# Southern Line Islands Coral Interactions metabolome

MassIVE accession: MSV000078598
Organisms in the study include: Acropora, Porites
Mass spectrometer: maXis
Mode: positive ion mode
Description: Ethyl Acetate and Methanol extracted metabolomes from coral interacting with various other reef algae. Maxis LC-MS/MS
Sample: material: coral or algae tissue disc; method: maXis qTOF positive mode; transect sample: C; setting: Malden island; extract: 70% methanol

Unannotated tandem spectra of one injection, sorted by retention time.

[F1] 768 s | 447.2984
123.042 5
175.038 5
195.099 5
219.058 5
223.092 5
235.126 5
249.145 5
251.134 5
263.160 6
263.257 5
268.788 5
275.136 5
287.125 5
319.290 5
320.197 5
333.208 5
335.261 5
342.198 5
359.227 5
359.289 7
363.184 5
378.255 5
387.261 5
387.318 5
389.269 5
389.299 5
399.237 6
400.254 5
401.306 9
430.242 8
444.288 5
445.240 10
445.279 17
445.322 20
445.365 17
447.292 100

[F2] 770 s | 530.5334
123.099 5
153.053 4
158.965 13
175.032 4
182.091 4
191.078 4
201.012 5
201.122 4
226.948 8
233.080 5
234.084 4
235.131 4
243.140 4
249.154 4
252.161 5
275.199 4
277.141 4
280.257 4
283.052 4
322.166 4
329.172 4
331.257 4
333.197 5
347.213 5
361.237 7
375.188 4
379.239 4
415.334 4
487.837 4
491.031 4
504.479 4
527.456 6
528.267 4
528.335 4
528.545 5
530.528 100

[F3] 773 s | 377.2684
106.954 22
107.043 22
107.965 25
111.001 28
122.037 26
123.041 20
151.075 22
158.967 20
165.090 20
177.089 23
193.078 46
195.060 22
205.127 24
209.070 22
215.105 34
219.143 21
221.117 21
237.107 50
241.042 42
242.132 23
249.138 29
279.158 25
307.221 22
315.212 27
317.091 23
317.123 22
317.179 23
319.183 29
322.169 21
332.721 23
357.158 24
359.254 33
362.899 21
373.970 33
375.243 100
377.263 48

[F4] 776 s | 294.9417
90.978 16
111.006 18
121.102 16
123.046 13
124.046 16
124.999 12
137.031 16
137.096 16
142.062 16
147.119 15
155.032 14
156.000 11
158.963 100
165.054 14
171.097 17
179.059 15
180.106 14
191.067 12
191.105 15
195.121 18
196.076 16
196.140 15
205.141 12
223.095 13
227.952 12
233.116 19
235.056 15
235.135 17
237.107 16
238.157 14
247.915 13
261.081 19
263.176 13
265.149 12
293.134 21
293.167 26

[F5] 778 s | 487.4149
123.092 36
123.123 48
124.059 36
132.988 34
158.962 95
162.063 34
163.127 40
191.073 32
195.102 36
197.016 33
221.102 40
226.957 52
230.927 33
235.099 34
248.138 43
262.082 38
273.057 33
275.164 45
277.104 51
278.112 33
291.092 45
297.947 36
305.125 48
308.164 33
319.190 51
372.252 35
373.239 37
376.229 35
389.163 35
401.344 35
402.336 37
407.193 34
418.377 35
427.283 39
485.362 100
485.391 89

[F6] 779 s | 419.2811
115.072 28
137.065 28
146.978 28
149.020 28
158.962 30
163.096 30
165.087 32
205.109 27
205.164 28
209.076 27
221.057 29
230.806 27
251.128 27
263.117 30
263.211 31
277.102 31
279.121 29
285.034 28
291.149 33
303.191 29
307.189 27
313.215 27
321.205 29
331.216 28
331.294 39
347.212 27
357.162 31
363.164 29
373.239 30
374.312 43
402.215 29
402.295 29
417.187 29
417.257 100
417.286 71
417.368 37

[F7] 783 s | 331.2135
95.085 10
121.085 10
144.980 8
171.082 8
171.115 7
179.063 7
205.107 9
207.150 8
217.095 10
229.107 16
240.272 18
247.959 11
249.076 9
262.134 14
271.090 8
275.149 9
313.103 7
329.197 10
331.209 100

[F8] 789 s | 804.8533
226.951 100
227.168 26
227.950 32
228.953 21
242.919 34
293.203 21
294.936 21
318.841 22
362.923 75
381.139 23
395.905 25
405.743 21
430.915 78
431.914 20
449.318 24
474.429 21
476.360 21
498.496 25
498.896 33
514.884 22
515.218 21
522.599 37
523.601 30
534.422 20
566.891 32
600.529 22
601.477 21
624.855 21
625.169 23
634.878 31
733.663 23
761.827 22
770.813 20
772.516 22
801.698 30
802.541 22

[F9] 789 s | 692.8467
106.147 15
129.090 13
158.963 29
185.110 15
191.033 14
193.080 14
211.127 15
216.922 38
216.989 14
217.928 16
226.949 100
226.991 14
236.167 15
251.086 14
251.238 16
284.943 17
294.936 15
298.922 17
305.169 18
333.157 16
352.896 28
362.927 39
365.177 15
378.238 14
403.333 17
419.317 17
426.850 19
430.908 25
437.192 19
502.892 16
553.280 15
619.251 14
633.312 14
663.444 14
668.431 14
689.520 16

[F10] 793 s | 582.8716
106.946 15
111.039 16
125.021 16
133.090 13
158.962 39
179.111 15
209.083 16
226.955 33
242.925 100
243.930 15
244.925 27
274.875 15
277.140 16
297.120 16
311.004 16
319.112 17
319.187 14
325.066 15
329.235 14
351.170 13
382.879 15
383.172 17
385.286 19
403.315 14
417.312 21
421.204 15
453.159 14
459.268 16
507.272 13
520.296 13
527.142 13
531.249 14
551.850 17
577.272 13
579.378 16
581.272 15

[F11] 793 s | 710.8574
130.058 40
158.962 78
193.202 40
226.950 100
230.958 51
242.933 44
255.080 34
258.157 41
292.915 34
304.892 37
305.205 35
306.899 48
323.146 36
327.180 41
351.174 41
362.929 71
379.402 36
381.222 46
422.880 45
425.216 38
430.918 71
433.327 35
436.852 42
442.870 81
446.885 47
461.300 35
463.363 41
478.841 37
504.846 38
525.362 44
571.433 46
578.860 35
651.408 35
656.599 37
702.895 37
706.731 42

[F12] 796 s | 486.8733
101.059 55
115.004 41
152.050 49
157.103 41
158.927 48
187.101 52
193.083 37
214.919 86
220.932 48
232.930 54
242.954 63
244.959 38
282.902 69
288.933 47
300.910 100
307.051 47
318.785 52
331.181 37
344.884 55
347.914 37
349.207 36
350.902 49
354.037 43
368.208 46
375.265 42
375.311 36
386.854 46
387.849 55
390.897 42
396.334 44
423.183 48
431.349 42
438.151 36
439.222 47
456.235 45
485.325 43

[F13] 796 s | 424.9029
164.079 27
186.924 29
187.115 35
214.918 100
214.942 26
216.947 29
220.933 88
232.928 58
249.114 29
255.926 30
259.082 26
263.163 28
286.896 45
292.939 31
293.129 29
295.208 33
296.986 26
297.167 32
314.764 31
325.142 26
327.176 28
332.845 26
333.950 28
341.205 26
344.872 47
349.036 33
362.878 30
363.154 35
364.224 31
372.951 31
380.896 27
396.869 28
397.881 31
408.274 27
422.228 32
423.203 26

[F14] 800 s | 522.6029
89.944 16
140.959 16
151.117 12
153.092 15
214.922 11
225.103 18
231.115 17
239.129 15
269.225 15
289.156 16
294.145 12
300.908 17
310.916 12
311.148 14
322.205 13
345.150 15
349.862 14
352.368 13
362.892 13
389.791 12
399.196 13
416.825 13
418.951 12
426.851 19
436.145 13
442.012 19
447.865 13
453.107 14
465.172 12
469.246 12
477.265 13
495.298 12
496.770 12
498.297 16
514.849 14
522.599 100

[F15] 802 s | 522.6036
135.081 73
136.124 50
168.960 67
181.085 56
209.080 100
215.035 45
247.946 56
249.114 71
251.141 70
258.188 70
291.200 65
296.931 47
307.190 45
309.045 58
321.198 47
324.191 55
328.819 61
351.177 61
358.232 52
370.951 47
372.221 56
392.803 48
398.838 45
400.848 58
410.335 74
413.859 45
429.808 48
440.821 62
443.307 64
449.277 52
461.210 70
462.913 50
482.108 50
489.293 55
495.279 58
520.449 65

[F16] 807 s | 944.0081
165.920 59
253.886 86
285.139 45
341.142 88
458.926 33
622.719 63
646.093 82
689.686 49
753.589 43
790.556 57
811.941 100
812.140 61
826.679 84
854.759 63
879.656 75
898.820 78
899.668 45
900.725 20
906.654 94
940.879 35

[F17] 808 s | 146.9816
106.063 36
112.954 35
116.970 39
119.067 43
121.971 100
122.021 55
131.960 34
133.073 33
133.977 43
134.131 16
134.159 13

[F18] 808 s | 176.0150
92.906 53
92.972 18
94.899 34
94.939 9
97.057 11
97.971 38
115.066 47
116.931 53
122.949 45
132.083 40
138.964 65
144.968 56
155.905 48
156.980 100
160.078 45

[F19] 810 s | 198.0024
88.073 23
106.990 29
107.067 11
113.965 22
116.933 38
116.975 32
117.934 35
120.952 100
121.953 31
122.944 48
128.945 24
134.944 27
138.965 95
139.008 19
140.894 10
140.961 26
141.074 29
143.088 24
149.981 28
156.955 24
157.015 27
157.967 21
158.972 25
162.058 32
164.980 34
174.981 48
175.967 29
176.978 39
178.903 27
179.001 25
181.996 31
194.993 35

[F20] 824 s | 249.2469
112.033 4
124.006 40
126.125 38
127.969 35
130.004 38
135.053 100
138.964 38
140.140 31
156.019 17
156.973 39
167.915 42
170.925 24
178.903 36
183.053 12
184.970 47
188.142 40
190.931 39
191.906 38
195.945 38
196.882 20
208.958 34
212.904 13
226.949 29
228.950 37
230.891 32
236.954 32

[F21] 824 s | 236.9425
113.963 62
115.958 35
120.955 34
133.968 26
136.922 100
137.093 27
138.917 26
142.017 32
154.932 30
155.975 37
156.971 37
158.904 40
160.088 32
161.916 26
161.995 22
165.901 31
167.915 31
168.920 32
172.948 36
175.929 50
183.907 72
184.968 35
185.054 33
185.932 32
186.014 46
188.025 36
191.108 38
193.011 50
194.951 38
195.054 28
195.925 56
199.932 30
200.921 44
201.921 32
213.922 29
219.226 37

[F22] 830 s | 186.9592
100.960 29
101.961 26
105.942 30
110.068 32
114.958 59
115.965 37
116.972 100
117.958 33
117.986 26
118.947 43
118.967 41
124.972 28
125.957 27
126.973 36
128.938 22
128.964 23
130.958 33
131.964 34
137.990 39
138.962 27
140.956 29
144.002 23
145.933 34
146.892 25
149.961 39
150.965 39
153.965 27
156.961 22
158.962 41
159.030 26
159.894 24
161.909 43
163.939 30
164.990 32
174.974 30
178.081 24

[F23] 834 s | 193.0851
108.081 48
125.964 38
130.969 19
152.999 100
162.908 28
176.909 41
